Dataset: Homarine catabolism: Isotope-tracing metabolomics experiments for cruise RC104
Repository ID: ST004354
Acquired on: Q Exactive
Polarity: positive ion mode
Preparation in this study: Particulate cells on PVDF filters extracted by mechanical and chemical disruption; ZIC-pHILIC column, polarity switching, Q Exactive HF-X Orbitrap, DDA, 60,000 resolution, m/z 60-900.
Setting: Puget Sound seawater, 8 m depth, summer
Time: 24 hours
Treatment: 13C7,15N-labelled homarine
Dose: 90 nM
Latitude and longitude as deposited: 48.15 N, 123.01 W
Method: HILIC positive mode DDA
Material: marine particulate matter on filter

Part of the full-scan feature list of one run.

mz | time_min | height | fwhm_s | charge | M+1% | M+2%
236.0732 | 8.59 | 1.2e4 | 37 | - | - | -
256.0588 | 8.59 | 1.2e4 | 40 | - | - | -
246.0932 | 8.59 | 1.1e4 | 11 | - | - | -
180.1091 | 8.59 | 1.0e4 | 40 | - | - | -
157.0760 | 8.59 | 8.3e3 | 13 | - | - | -
317.1342 | 8.61 | 7.7e4 | 23 | 1 | 17 | -
174.1125 | 8.61 | 4.4e4 | 24 | - | - | -
222.0971 | 8.61 | 3.0e4 | 31 | - | - | -
93.0452 | 8.61 | 2.6e4 | 132 | - | - | -
206.1004 | 8.61 | 2.6e4 | 23 | - | - | -
234.9177 | 8.61 | 1.7e4 | 26 | - | - | -
246.0995 | 8.61 | 1.5e4 | 20 | - | - | -
162.9069 | 8.61 | 1.2e4 | 40 | - | - | -
477.1625 | 8.61 | 1.2e4 | 16 | - | - | -
115.0546 | 8.61 | 1.2e4 | 17 | - | - | -
182.1176 | 8.61 | 1.1e4 | 25 | - | - | -
148.0393 | 8.61 | 1.0e4 | 77 | - | - | -
168.1576 | 8.61 | 9.7e3 | 33 | - | - | -
117.0661 | 8.61 | 9.6e3 | 13 | - | - | -
137.9838 | 8.63 | 4.9e4 | 30 | - | - | -
115.0609 | 8.63 | 3.5e4 | 16 | - | - | -
248.0998 | 8.63 | 2.2e4 | 14 | - | - | -
143.0491 | 8.63 | 1.5e4 | 12 | - | - | -
179.1623 | 8.63 | 1.0e4 | 54 | - | - | -
140.9972 | 8.63 | 8.6e3 | 5 | - | - | -
299.1236 | 8.63 | 8.5e3 | 14 | - | - | -
149.0134 | 8.63 | 8.5e3 | 36 | - | - | -
129.0660 | 8.63 | 7.3e3 | 20 | - | - | -
165.1387 | 8.63 | 6.9e3 | 7 | - | - | -
113.0479 | 8.66 | 6.6e4 | 17 | - | - | -
282.0485 | 8.66 | 5.0e4 | 13 | - | - | -
142.6401 | 8.66 | 3.3e4 | 18 | - | - | -
487.1781 | 8.66 | 3.2e4 | 13 | - | - | -
143.5250 | 8.66 | 3.1e4 | 14 | - | - | -
247.1028 | 8.66 | 2.6e4 | 17 | - | - | -
215.0880 | 8.66 | 1.3e4 | 41 | - | - | -
101.0794 | 8.66 | 8.6e3 | 33 | - | - | -
351.0520 | 8.66 | 6.9e3 | 9 | - | - | -
100.0397 | 8.68 | 6.3e4 | 22 | - | - | -
204.0867 | 8.68 | 5.8e4 | 35 | - | - | -
187.1077 | 8.68 | 4.6e4 | 56 | - | - | -
191.1026 | 8.68 | 4.4e4 | 45 | - | - | -
244.0791 | 8.68 | 3.8e4 | 20 | - | - | -
116.0579 | 8.68 | 2.9e4 | 14 | - | - | -
84.0579 | 8.68 | 2.9e4 | 22 | - | - | -
200.0893 | 8.68 | 2.6e4 | 16 | - | - | -
165.0635 | 8.68 | 2.4e4 | 14 | - | - | -
302.1462 | 8.68 | 1.6e4 | 9 | - | - | -
156.1495 | 8.68 | 1.5e4 | 53 | - | - | -
111.0556 | 8.68 | 1.4e4 | 69 | - | - | -
141.1134 | 8.68 | 1.4e4 | 55 | - | - | -
98.0735 | 8.68 | 1.2e4 | 5 | - | - | -
248.9405 | 8.68 | 1.1e4 | 27 | - | - | -
213.0844 | 8.68 | 9.2e3 | 21 | - | - | -
197.1285 | 8.68 | 8.2e3 | 29 | - | - | -
158.0964 | 8.68 | 7.9e3 | 10 | - | - | -
94.0405 | 8.68 | 6.7e3 | 11 | - | - | -
245.0960 | 8.70 | 7.3e4 | 20 | - | - | -
245.0898 | 8.70 | 3.9e4 | 18 | - | - | -
186.0761 | 8.70 | 2.7e4 | 16 | - | - | -
69.0454 | 8.70 | 2.0e4 | 117 | - | - | -
129.0740 | 8.70 | 1.9e4 | 16 | - | - | -
143.5243 | 8.70 | 1.9e4 | 6 | - | - | -
319.0545 | 8.70 | 1.8e4 | 39 | - | - | -
124.0412 | 8.70 | 1.8e4 | 37 | - | - | -
288.0564 | 8.70 | 1.8e4 | 18 | - | - | -
256.1654 | 8.70 | 1.5e4 | 71 | - | - | -
267.0717 | 8.70 | 1.5e4 | 17 | - | - | -
147.9592 | 8.70 | 1.5e4 | 35 | - | - | -
162.0947 | 8.70 | 1.4e4 | 22 | - | - | -
213.0934 | 8.70 | 1.4e4 | 21 | - | - | -
203.1026 | 8.70 | 1.3e4 | 46 | - | - | -
88.0955 | 8.70 | 1.3e4 | 14 | - | - | -
148.0345 | 8.70 | 1.1e4 | 35 | - | - | -
258.1563 | 8.70 | 1.1e4 | 12 | - | - | -
184.0030 | 8.70 | 1.0e4 | 40 | - | - | -
160.9014 | 8.70 | 9.8e3 | 17 | - | - | -
136.9498 | 8.70 | 9.6e3 | 31 | - | - | -
261.1432 | 8.70 | 9.3e3 | 16 | - | - | -
151.0966 | 8.70 | 7.0e3 | 14 | - | - | -
201.1346 | 8.72 | 3.4e4 | 14 | - | - | -
202.9216 | 8.72 | 3.3e4 | 33 | - | - | -
267.1550 | 8.72 | 2.6e4 | 38 | - | - | -
177.1144 | 8.72 | 1.6e4 | 20 | - | - | -
142.9912 | 8.72 | 1.5e4 | 10 | - | - | -
96.9577 | 8.72 | 1.5e4 | 40 | - | - | -
226.1801 | 8.72 | 1.4e4 | 12 | - | - | -
173.1284 | 8.72 | 1.3e4 | 20 | - | - | -
196.0803 | 8.72 | 1.3e4 | 43 | - | - | -
166.9749 | 8.72 | 1.2e4 | 25 | - | - | -
172.1525 | 8.72 | 1.1e4 | 78 | - | - | -
185.0921 | 8.72 | 9.0e3 | 18 | - | - | -
158.0812 | 8.74 | 6.6e4 | 20 | - | - | -
179.1045 | 8.74 | 4.7e4 | 13 | - | - | -
179.1210 | 8.74 | 2.2e4 | 18 | - | - | -
417.1239 | 8.74 | 1.5e4 | 10 | - | - | -
120.9724 | 8.74 | 1.5e4 | 38 | - | - | -
147.0845 | 8.74 | 1.5e4 | 14 | - | - | -
99.0445 | 8.74 | 1.4e4 | 19 | - | - | -
143.1713 | 8.74 | 1.3e4 | 11 | - | - | -
